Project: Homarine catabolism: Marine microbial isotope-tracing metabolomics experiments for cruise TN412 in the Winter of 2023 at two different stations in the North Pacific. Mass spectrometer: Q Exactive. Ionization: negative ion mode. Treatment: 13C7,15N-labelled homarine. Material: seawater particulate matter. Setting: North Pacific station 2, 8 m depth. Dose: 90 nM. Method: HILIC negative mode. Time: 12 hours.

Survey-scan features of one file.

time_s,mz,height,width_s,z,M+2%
1214,146.046,4.5e4,31,-,-
1214,241.084,4.2e4,22,-,-
1215,136.014,4.6e4,9,-,-
1215,114.019,1.3e5,12,-,-
1215,151.070,5.3e4,5,-,-
1215,218.068,5.2e4,52,-,-
1215,92.013,5.0e4,11,-,-
1215,240.089,4.7e4,9,-,-
1215,156.041,4.7e4,21,-,-
1215,125.071,4.3e4,22,-,-
1215,207.953,4.1e4,13,-,-
1216,155.035,5.1e4,50,-,-
1216,108.044,5.0e4,21,-,-
1216,78.918,4.2e4,10,-,-
1219,164.057,4.4e4,14,-,-
1219,245.914,4.2e4,20,-,-
1220,61.017,3.1e5,9,-,-
1220,211.912,5.1e4,16,-,-
1221,61.027,6.7e4,48,-,-
1222,61.017,1.9e5,6,-,-
1223,215.094,5.3e4,24,-,-
1223,188.094,5.3e4,71,-,-
1223,167.057,5.0e4,21,-,-
1223,181.072,4.3e4,16,-,-
1225,61.000,3.4e5,12,-,-
1225,164.065,5.2e4,46,-,-
1225,220.916,4.9e4,8,-,-
1225,212.132,4.3e4,7,-,-
1226,158.071,9.3e4,20,-,-
1226,203.093,8.8e4,46,-,-
1226,225.089,8.4e4,13,-,-
1226,131.043,5.3e4,34,-,-
1226,226.074,5.2e4,9,-,-
1226,241.084,4.6e4,39,-,-
1227,143.107,1.6e5,155,-,-
1227,243.100,5.4e4,53,-,-
1227,256.947,4.7e4,112,-,-
1229,94.040,9.0e4,7,-,-
1229,112.051,6.6e4,10,-,-
1229,190.062,5.5e4,23,-,-
1229,182.056,5.2e4,14,-,-
1229,139.062,4.8e4,18,-,-
1229,192.077,4.7e4,7,-,-
1229,103.029,4.1e4,15,-,-
1230,134.071,1.3e5,58,-,-
1230,92.013,4.4e4,13,-,-
1231,90.009,4.5e5,45,-,-
1231,185.046,6.6e4,20,-,-
1231,229.084,5.7e4,18,-,-
1231,149.054,5.2e4,23,-,-
1231,118.004,5.1e4,27,-,-
1231,255.100,4.9e4,12,-,-
1231,170.047,4.8e4,12,-,-
1232,193.073,9.9e4,43,-,-
1232,220.084,5.2e4,19,-,-
1232,121.059,4.8e4,18,-,-
1232,128.034,4.5e4,8,-,-
1232,219.088,4.2e4,7,-,-
1232,214.081,1.5e5,41,-,-
1232,168.041,4.4e4,39,-,-
1232,109.003,4.4e4,13,-,-
1233,75.993,1.5e5,291,-,-
1234,101.060,1.5e5,53,-,-
1234,84.044,6.2e4,22,-,-
1235,137.940,1.5e5,74,-,-
1237,215.010,4.9e4,57,-,-
1237,108.044,4.7e4,7,-,-
1237,286.889,4.3e4,14,-,-
1238,61.036,5.6e4,9,-,-
1239,245.914,5.1e4,7,-,-
1241,61.017,2.1e5,5,-,-
1241,61.002,1.1e5,11,-,-
1241,164.065,6.6e4,7,-,-
1241,217.073,5.2e4,65,-,-
1242,148.112,4.1e4,13,-,-
1244,212.132,4.3e4,61,-,-
1245,76.990,1.7e5,113,-,-
1247,61.027,7.6e4,50,-,-
1248,141.066,5.3e4,69,-,-
1249,61.115,1.6e5,40,-,-
1249,214.081,1.4e5,17,-,-
1249,108.044,4.1e4,7,-,-
1250,76.987,3.2e5,5,-,-
1250,167.057,4.9e4,11,-,-
1251,219.088,4.9e4,23,-,-
1252,338.896,5.5e4,18,-,-
1252,99.055,4.3e4,37,-,-
1252,111.936,4.2e4,11,-,-
1253,286.889,5.8e4,8,-,-
1255,61.017,3.2e5,15,-,-
1255,220.084,4.2e4,13,-,-
1256,230.105,4.4e4,15,-,-
1257,121.059,5.3e4,15,-,-
1257,226.073,5.3e4,16,-,-
1257,168.077,5.2e4,52,-,-
1257,85.003,4.7e4,41,-,-
1257,96.019,4.2e4,43,-,-
1257,194.057,4.1e4,12,-,-
1258,61.027,6.3e4,12,-,-
1258,155.045,4.7e4,52,-,-
1258,218.068,4.4e4,28,-,-
1261,213.074,1.6e5,16,-,-
1261,229.084,4.8e4,22,-,-
1261,246.930,4.4e4,27,-,-
1261,151.070,4.1e4,8,-,-
1261,93.008,3.4e5,51,-,-
1261,61.005,4.4e4,9,-,-
1264,256.891,6.3e4,71,-,-
1264,241.895,4.3e4,8,-,-
1266,238.949,6.8e4,47,-,-
1266,148.112,4.1e4,20,-,-
1267,164.939,5.3e4,76,-,-
1267,92.013,4.8e4,7,-,-
1267,112.984,4.5e4,58,-,-
1268,95.979,4.9e4,53,-,-
1268,212.018,4.3e4,33,-,-
1269,207.953,5.0e4,16,-,-
1271,176.082,6.2e4,28,-,-
1272,111.055,2.7e5,15,-,-
1272,214.081,1.1e5,29,-,-
1273,107.037,6.4e4,10,-,-
1273,211.917,4.5e4,5,-,-
1273,71.013,4.4e4,34,-,-
1274,61.017,2.3e5,8,-,-
1274,286.889,4.8e4,22,-,-
1275,137.940,1.6e5,65,-,-
1276,61.036,6.0e4,26,-,-
1277,96.019,5.3e4,15,-,-
1277,185.046,4.8e4,18,-,-
1278,265.910,4.9e4,35,-,-
1279,151.070,4.7e4,29,-,-
1280,220.084,4.1e4,14,-,-
1287,107.037,7.3e4,8,-,-
1287,69.016,4.7e4,6,-,-
1288,208.950,4.5e4,73,-,-
1289,61.002,1.1e5,4,-,-
1289,188.094,4.3e4,21,-,-
1291,243.100,4.8e4,12,-,-
1291,112.003,4.7e4,11,-,-
1291,83.032,4.6e4,7,-,-
1292,122.966,5.0e4,51,-,-
1294,111.936,4.3e4,48,-,-
1295,148.062,6.0e4,17,-,-
1295,191.975,4.3e4,17,-,-
1295,256.946,4.2e4,15,-,-
1296,176.082,8.3e4,28,-,-
1296,132.039,5.3e4,31,-,-
1296,80.024,4.2e4,29,-,-
1297,61.005,5.7e4,13,-,-
1298,213.074,1.4e5,8,-,-
1298,108.032,4.2e4,15,-,-
1301,134.071,1.6e5,36,-,-
1301,161.082,1.1e5,37,-,-
1301,131.043,5.6e4,21,-,-
1301,137.071,4.8e4,10,-,-
1302,93.028,6.4e4,45,-,-
1302,178.073,4.4e4,42,-,-
1303,123.030,5.5e4,40,-,-
1305,97.040,3.5e5,19,-,-
1305,152.046,2.6e5,26,-,-
1305,135.030,1.5e5,26,-,-
1305,76.003,1.4e5,36,-,-
1305,178.062,1.4e5,27,-,-
1305,95.060,7.1e4,53,-,-
1305,115.014,7.1e4,51,-,-
1305,92.013,6.7e4,36,-,-
1305,96.019,6.0e4,29,-,-
1305,189.041,5.9e4,12,-,-
1305,141.066,5.7e4,34,-,-
1305,160.070,5.6e4,11,-,-
1305,218.105,5.3e4,9,-,-
1305,112.003,5.2e4,8,-,-
1305,192.077,4.9e4,13,-,-
1305,206.068,4.3e4,7,-,-
1305,94.992,1.8e5,135,-,-
1305,61.003,1.5e5,6,-,-
1305,117.020,1.4e5,25,-,-
1305,79.029,1.3e5,38,-,-
1305,108.039,1.2e5,37,-,-
1305,184.062,9.5e4,45,-,-
1305,176.057,8.9e4,26,-,-
1305,203.093,8.2e4,29,-,-
1305,69.016,5.9e4,23,-,-
1305,139.062,4.6e4,41,-,-
1306,124.051,4.5e5,30,-,-
1306,147.067,3.6e5,42,-,-
1306,137.035,2.8e5,50,-,-
1306,179.057,1.4e5,24,-,-
1306,176.046,1.3e5,16,-,-
1306,162.078,9.7e4,42,-,-
1306,94.040,8.7e4,21,-,-
1306,218.068,7.5e4,8,-,-
1306,185.046,7.1e4,27,-,-
1306,168.041,6.5e4,26,-,-
1306,255.100,6.1e4,18,-,-
1306,170.046,5.9e4,29,-,-
1306,146.046,5.7e4,37,-,-
1306,153.066,5.3e4,25,-,-
1306,182.047,5.2e4,8,-,-
1306,240.089,5.1e4,7,-,-
1306,259.095,4.2e4,7,-,-
1306,88.003,4.2e4,9,-,-
1307,198.955,6.7e4,49,-,-
1307,115.050,5.7e4,21,-,-
1307,155.035,5.7e4,48,-,-
1307,167.045,4.4e4,22,-,-
1308,203.928,5.8e4,15,-,-
1308,286.889,5.1e4,10,-,-
1308,199.073,4.8e4,27,-,-
1308,103.029,4.2e4,36,-,-
1309,61.017,2.8e5,7,-,-
1309,92.032,1.0e5,50,-,-
1309,230.105,7.8e4,21,-,-
1309,219.088,7.3e4,14,-,-
1309,121.059,5.6e4,43,-,-
1309,244.084,4.8e4,26,-,-
1309,149.082,4.5e4,7,-,-
1309,124.014,4.2e4,15,-,-
1310,144.019,4.5e4,32,-,-
1312,140.965,1.5e5,81,-,-
1315,93.019,4.7e4,7,-,-
1315,151.070,4.6e4,10,-,-
1315,157.011,4.5e4,5,-,-
1315,221.068,4.2e4,8,-,-
1317,96.969,9.7e4,89,-,-
1318,123.055,4.5e5,49,-,-
1318,125.035,4.4e5,42,-,-
1318,159.067,4.2e5,46,-,-
1318,157.051,4.1e5,39,-,-
1318,162.066,4.0e5,11,1,-
1318,113.035,3.0e5,13,-,-
1318,111.019,2.9e5,39,-,-
1318,187.062,2.8e5,22,-,-
1318,140.046,2.3e5,31,-,-
1318,186.078,2.2e5,46,-,-
1318,96.056,2.0e5,49,-,-
1318,84.019,1.9e5,48,-,-
1318,108.056,1.9e5,45,-,-
1318,114.019,1.8e5,37,-,-
1318,98.035,1.8e5,22,-,-
1318,146.071,1.8e5,43,-,-
1318,172.062,1.8e5,45,-,-
1318,94.003,1.6e5,19,-,-
1318,198.078,1.5e5,34,-,-
1318,173.083,1.5e5,61,-,-
1318,101.060,1.5e5,143,-,-
1318,216.089,1.4e5,22,-,-
1318,151.062,1.4e5,16,-,-
1318,174.067,1.3e5,23,-,-
1318,151.050,1.2e5,13,-,-
1318,104.024,1.2e5,26,-,-
1318,160.062,1.2e5,19,-,-
1318,188.057,1.2e5,35,-,-
1318,72.992,1.1e5,4,-,-
1318,119.060,1.1e5,17,-,-
1318,126.030,1.1e5,10,-,-
1318,154.061,1.1e5,26,-,-
1318,135.067,1.1e5,10,-,-
1318,164.082,1.1e5,35,-,-
1318,158.035,1.0e5,25,-,-
1318,228.089,1.0e5,24,-,-
1318,142.040,9.8e4,48,-,-
1318,135.019,9.8e4,14,-,-
1318,172.051,9.2e4,4,-,-
1318,200.094,9.1e4,11,-,-
1318,149.035,9.0e4,8,-,-
1318,199.062,8.6e4,10,-,-
1318,149.054,8.3e4,31,-,-
1318,210.078,8.1e4,7,-,-
1318,162.030,7.9e4,30,-,-
1318,232.084,7.8e4,13,-,-
1318,148.062,7.8e4,13,-,-
1318,85.003,7.6e4,13,-,-
1318,143.035,7.4e4,15,-,-
1318,146.054,7.0e4,32,-,-
1318,178.073,6.9e4,5,-,-
1318,127.014,6.5e4,44,-,-
1318,241.084,6.4e4,11,-,-
1318,153.030,6.4e4,30,-,-
1318,226.073,6.3e4,16,-,-
1318,229.084,5.8e4,11,-,-
1318,96.032,5.5e4,33,-,-
1318,242.105,5.4e4,17,-,-
1318,99.055,5.2e4,36,-,-
1318,199.073,4.9e4,16,-,-
1318,230.068,4.9e4,22,-,-
1318,265.910,4.8e4,15,-,-
1318,206.068,4.5e4,24,-,-
1319,171.067,4.0e5,62,-,-
1319,161.046,2.6e5,30,-,-
1319,89.013,2.4e5,34,-,-
1319,138.030,1.7e5,27,-,-
1319,115.029,1.2e5,12,-,-
1319,156.056,1.1e5,8,-,-
1319,183.067,1.0e5,10,-,-
1319,204.089,1.0e5,22,-,-
1319,97.003,9.5e4,13,-,-
1319,174.078,9.2e4,12,-,-
1319,159.030,9.0e4,11,-,-
1319,93.045,8.9e4,10,-,-
1319,117.045,8.7e4,33,-,-
1319,211.073,6.7e4,7,-,-
1319,118.004,6.1e4,22,-,-
1319,188.094,5.9e4,8,-,-
1319,96.044,5.8e4,20,-,-
1319,135.038,5.8e4,27,-,-
1319,171.138,5.7e4,38,-,-
1319,126.019,5.0e4,34,-,-
1319,164.057,4.8e4,82,-,-
1319,192.077,4.7e4,13,-,-
1319,237.089,4.5e4,13,-,-
1319,112.003,4.4e4,18,-,-
1319,239.105,4.1e4,15,-,-
1320,87.044,2.4e5,223,-,-
1320,61.027,8.0e4,30,-,-
1320,190.062,7.2e4,35,-,-
1320,156.041,5.0e4,38,-,-
1320,61.001,1.8e5,11,-,-
1320,109.003,5.3e4,39,-,-
1320,103.029,4.4e4,7,-,-
1321,191.093,1.0e5,22,-,-
1321,218.068,4.6e4,40,-,-
1322,137.035,3.8e5,6,-,-
1322,69.008,3.7e5,36,-,-
1322,119.024,3.4e5,39,-,-
1322,160.051,2.9e5,37,-,-
1322,177.077,2.9e5,11,-,-
1322,144.056,2.4e5,48,-,-
1322,73.016,2.4e5,12,-,-
1322,164.046,2.3e5,31,-,-
1322,135.055,2.2e5,32,-,-
1322,202.073,2.2e5,31,-,-
1322,123.019,2.1e5,26,-,-
1322,120.019,2.1e5,32,-,-
1322,201.078,1.7e5,32,-,-
1322,190.073,1.7e5,41,-,-
1322,191.057,1.4e5,8,-,-
1322,137.046,1.3e5,8,-,-
1322,205.073,1.3e5,4,-,-
1322,147.030,1.2e5,36,-,-
1322,165.077,1.0e5,37,-,-
1322,119.060,9.8e4,12,-,-
1322,107.037,9.3e4,8,-,-
1322,185.083,9.1e4,22,-,-
1322,203.057,8.6e4,10,-,-
1322,147.056,8.0e4,18,-,-
1322,182.056,7.5e4,8,-,-
1322,243.100,6.8e4,18,-,-
1322,217.073,6.7e4,33,-,-
1322,207.088,6.2e4,33,-,-
1322,119.048,5.9e4,25,-,-
1322,240.089,5.9e4,16,-,-
1322,168.077,5.9e4,15,-,-
1322,123.067,5.7e4,22,-,-
1322,181.072,5.3e4,30,-,-
1322,83.032,5.3e4,25,-,-
1322,163.051,5.2e4,6,-,-
1322,189.041,5.1e4,8,-,-
1322,207.953,5.1e4,14,-,-
1322,112.998,5.0e4,7,-,-
1323,211.912,4.2e4,13,-,-
1324,203.928,5.7e4,81,-,-
1325,61.017,3.7e5,11,-,-
1325,111.936,5.2e4,33,-,-
1325,208.950,4.9e4,26,-,-
1326,61.004,5.8e4,5,-,-
1329,105.045,4.6e5,5,-,-
1330,135.944,4.1e5,144,-,-
1332,286.889,4.7e4,19,-,-
1333,63.999,6.4e4,160,-,-
1334,76.987,3.1e5,8,-,-
1334,256.947,4.4e4,24,-,-
1335,137.940,2.0e5,36,-,-
1335,283.880,4.5e4,7,-,-
1340,109.941,9.9e4,129,-,-
1340,61.027,8.2e4,39,-,-
1342,245.914,5.0e4,12,-,-
1343,211.912,5.0e4,52,-,-
1344,184.937,1.1e5,43,-,-
1344,256.911,4.9e4,8,-,-
1345,122.966,1.1e5,8,-,-
1345,232.084,5.9e4,12,-,-
1345,146.054,5.2e4,12,-,-
1345,185.046,4.2e4,16,-,-
1345,199.073,4.2e4,10,-,-
1346,94.040,9.5e4,4,-,-
1346,117.020,8.5e4,10,-,-
1346,93.028,5.7e4,14,-,-
1346,96.019,5.2e4,8,-,-
1346,167.045,5.0e4,13,-,-
1346,124.014,4.9e4,8,-,-
1346,192.972,4.2e4,32,-,-
1347,186.933,4.4e4,42,-,-
1347,129.055,4.1e4,70,-,-
1349,135.944,4.4e5,33,-,-
1350,149.083,4.7e4,5,-,-
1350,96.969,9.1e4,31,-,-
1354,256.891,6.1e4,67,-,-
1354,215.009,5.1e4,41,-,-
1355,61.002,1.9e5,5,-,-
